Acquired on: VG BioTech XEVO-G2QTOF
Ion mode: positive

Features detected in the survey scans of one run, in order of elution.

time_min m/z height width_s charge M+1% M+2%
9.19 261.221 5.3e2 4 - - -
9.20 553.274 4.3e2 2 - - -
9.25 184.985 8.0e2 3 - - -
9.27 186.981 4.4e2 1 1 14 -
9.29 90.507 5.2e2 3 - - -
9.31 520.341 5.5e2 2 1 17 -
9.31 90.504 5.1e2 1 - - -
9.39 163.040 5.1e2 0 - - -
9.39 623.252 8.4e2 4 - - -
9.39 186.982 4.5e2 0 - - -
9.42 90.505 4.9e2 3 - - -
9.45 184.989 6.5e2 1 - - -
9.47 111.521 5.3e2 3 - - -
9.48 251.139 4.7e2 3 - - -
9.50 184.985 8.4e2 16 - - -
9.51 139.989 5.7e2 1 - - -
9.55 279.230 9.0e2 1 - - -
9.57 279.233 6.4e2 3 - - -
9.61 354.409 7.6e2 2 - - -
9.63 224.165 4.3e2 2 - - -
9.66 354.406 5.2e2 2 - - -
9.70 90.506 5.1e2 3 - - -
9.78 224.164 4.4e2 3 - - -
9.84 113.016 4.3e2 1 - - -
9.85 113.016 4.3e2 1 - - -
9.86 496.336 8.9e2 1 - - -
9.89 186.981 4.6e2 2 - - -
9.92 141.983 4.8e2 1 - - -
9.94 163.038 4.3e2 1 - - -
10.00 90.508 7.0e2 1 - - -
10.01 90.505 6.0e2 3 - - -
10.03 657.210 4.4e2 2 - - -
10.05 673.214 4.3e2 1 - - -
10.06 186.980 4.5e2 1 - - -
10.06 186.983 5.6e2 1 - - -
10.08 90.507 6.1e2 1 - - -
10.09 111.523 4.4e2 0 - - -
10.10 112.519 4.3e2 2 - - -
10.11 149.023 1.2e3 4 - - -
10.11 163.039 4.4e2 2 - - -
10.14 112.519 4.8e2 1 - - -
10.17 283.262 5.2e2 3 - - -
10.17 90.506 6.4e2 7 - - -
10.19 224.164 4.5e2 1 - - -
10.20 251.139 5.3e2 7 - - -
10.21 112.518 4.6e2 1 - - -
10.22 251.142 4.4e2 1 - - -
10.24 90.508 5.3e2 2 - - -
10.29 90.508 7.0e2 1 - - -
10.29 186.981 5.0e2 8 - - -
10.30 111.521 7.7e2 6 - - -
10.30 283.262 7.1e2 3 - - -
10.32 283.264 6.2e2 1 - - -
10.33 142.122 5.0e2 1 - - -
10.34 113.016 4.2e2 2 - - -
10.34 251.138 5.8e2 1 - - -
10.34 186.980 5.0e2 2 1 24 -
10.35 283.265 6.0e2 2 - - -
10.35 163.036 4.4e2 1 - - -
10.37 283.261 8.1e2 4 - - -
10.38 623.240 4.9e2 1 - - -
10.43 90.506 6.5e2 2 - - -
10.44 283.264 6.6e2 6 - - -
10.45 255.210 4.9e2 1 - - -
10.45 141.983 4.6e2 2 - - -
10.45 112.518 4.5e2 2 - - -
10.46 223.988 4.4e2 3 - - -
10.47 163.038 4.5e2 1 - - -
10.48 90.504 6.5e2 2 - - -
10.52 90.506 6.1e2 3 - - -
10.53 113.016 4.8e2 3 - - -
10.53 283.260 6.7e2 2 - - -
10.57 163.037 4.6e2 2 - - -
10.58 90.505 5.0e2 3 - - -
10.59 223.987 4.5e2 3 - - -
10.60 623.252 6.2e2 2 1 24 -
10.60 163.039 4.3e2 2 - - -
10.61 90.504 4.9e2 1 - - -
10.62 623.261 4.4e2 3 - - -
10.62 182.962 4.2e2 0 - - -
10.62 186.980 4.5e2 1 - - -
10.63 623.240 5.2e2 1 - - -
10.64 223.989 4.7e2 1 - - -
10.64 283.262 6.0e2 2 - - -
10.72 184.985 1.1e3 6 - - -
10.75 139.987 6.9e2 9 - - -
10.75 90.504 5.9e2 2 - - -
10.75 284.909 4.7e2 1 - - -
10.75 113.017 4.6e2 1 - - -
10.75 186.980 4.3e2 1 - - -
10.76 111.521 8.3e2 7 - - -
10.76 112.518 4.4e2 1 - - -
10.76 184.982 7.2e2 1 - - -
10.76 90.506 4.5e2 2 - - -
10.77 337.274 1.2e3 2 - - -
10.79 224.167 6.5e2 2 - - -
10.80 283.267 8.5e2 1 - - -
10.80 609.257 4.5e2 2 - - -
10.82 337.263 5.4e2 1 - - -
10.82 639.437 7.6e2 1 1 25 -
10.84 337.281 9.2e2 1 - - -
10.84 639.433 6.2e2 0 - - -
10.85 255.233 4.7e2 1 - - -
10.85 280.263 1.0e3 2 - - -
10.86 606.259 6.5e2 2 - - -
10.86 263.237 6.4e2 1 - - -
10.86 570.591 7.8e2 1 - - -
10.87 147.931 8.0e2 1 - - -
10.87 570.603 5.2e2 2 - - -
10.87 279.229 5.3e2 2 - - -
10.87 268.270 8.5e2 1 - - -
10.87 181.125 4.2e2 1 - - -
10.88 255.232 7.1e2 2 - - -
10.88 249.258 5.3e2 1 - - -
10.88 606.235 5.3e2 1 - - -
10.88 465.378 4.8e2 1 - - -
10.89 526.427 4.6e2 1 - - -
10.89 421.350 6.8e2 3 1 16 -
10.89 337.276 5.4e2 2 - - -
10.89 526.436 5.1e2 4 - - -
10.89 459.310 4.5e2 1 - - -
10.90 639.282 6.0e2 3 - - -
10.90 110.019 5.5e2 5 - - -
10.90 609.278 5.0e2 1 - - -
10.90 608.247 4.6e2 3 - - -
10.90 606.250 8.7e2 1 - - -
10.90 465.383 4.6e2 4 - - -
10.90 263.238 4.6e2 3 - - -
10.93 377.327 1.2e3 3 - - -
10.93 279.234 8.3e2 3 - - -
10.93 153.131 5.2e2 3 - - -
10.93 653.450 1.1e3 3 - - -
10.93 621.277 8.5e2 3 1 52 -
10.93 383.267 6.0e2 2 - - -
10.93 627.680 5.6e2 2 - - -
10.93 600.425 5.3e2 2 - - -
10.93 623.284 4.4e2 1 - - -
10.93 653.435 5.0e2 1 - - -
10.93 421.362 4.8e2 1 - - -
10.93 352.321 6.5e2 3 - - -
10.93 618.423 4.5e2 1 - - -
10.94 653.458 1.1e3 3 1 34 -
10.94 615.407 8.9e2 1 - - -
10.94 167.107 5.5e2 1 - - -
10.94 153.127 5.3e2 4 - - -
10.94 383.248 4.9e2 1 - - -
10.94 609.268 9.6e2 3 - - -
10.94 633.415 8.8e2 1 1 44 -
10.94 297.248 5.6e2 1 - - -
10.94 110.020 5.3e2 4 - - -
10.94 225.170 4.5e2 3 - - -
10.94 616.413 1.2e3 2 - - -
10.94 317.210 8.9e2 1 - - -
10.94 627.658 8.0e2 1 1 30 -
10.94 383.257 6.5e2 2 - - -
10.94 291.196 4.8e2 4 - - -
10.95 617.417 1.1e3 1 - - -
10.95 265.253 4.4e2 6 - - -
10.95 297.244 5.3e2 1 - - -
10.96 526.421 4.6e2 2 - - -
10.96 352.325 4.6e2 1 - - -
10.96 599.403 7.3e2 0 - - -
10.96 297.242 6.0e2 3 - - -
10.96 421.356 4.8e2 2 - - -
10.97 381.240 5.5e2 1 - - -
10.97 438.380 5.4e2 2 - - -
10.97 626.657 6.9e2 1 - - -
10.97 377.322 9.4e2 3 - - -
10.97 482.407 5.5e2 3 - - -
10.97 338.341 4.3e2 1 - - -
10.97 503.340 6.6e2 2 - - -
10.98 671.277 1.1e3 1 1 38 -
10.98 171.149 7.3e2 6 - - -
10.98 240.161 5.6e2 1 - - -
10.98 547.367 4.8e2 2 - - -
10.98 669.297 6.0e2 1 - - -
10.98 503.333 5.8e2 1 - - -
10.98 153.134 5.5e2 3 - - -
10.98 225.166 4.9e2 2 - - -
10.99 621.279 8.1e2 1 - - -
10.99 653.255 7.7e2 1 1 43 20
10.99 621.272 9.2e2 3 1 52 -
10.99 333.302 4.5e2 1 - - -
10.99 459.310 6.8e2 3 - - -
10.99 265.250 4.6e2 3 - - -
11.00 377.323 6.2e2 1 - - -
11.00 171.137 5.7e2 2 - - -
11.00 777.264 4.9e2 1 - - -
11.00 638.308 5.3e2 1 - - -
11.00 255.231 4.4e2 2 - - -
11.00 652.249 4.3e2 1 - - -
11.00 486.292 4.7e2 1 1 35 -
11.00 421.354 4.6e2 1 - - -
11.01 464.357 8.7e2 1 - - -
11.01 693.176 8.2e2 2 - - -
11.01 377.327 5.7e2 1 - - -
11.01 485.287 1.2e3 2 - - -
11.01 731.137 6.4e2 1 - - -
11.01 710.196 4.4e2 0 - - -
11.01 693.186 1.1e3 1 1 43 -
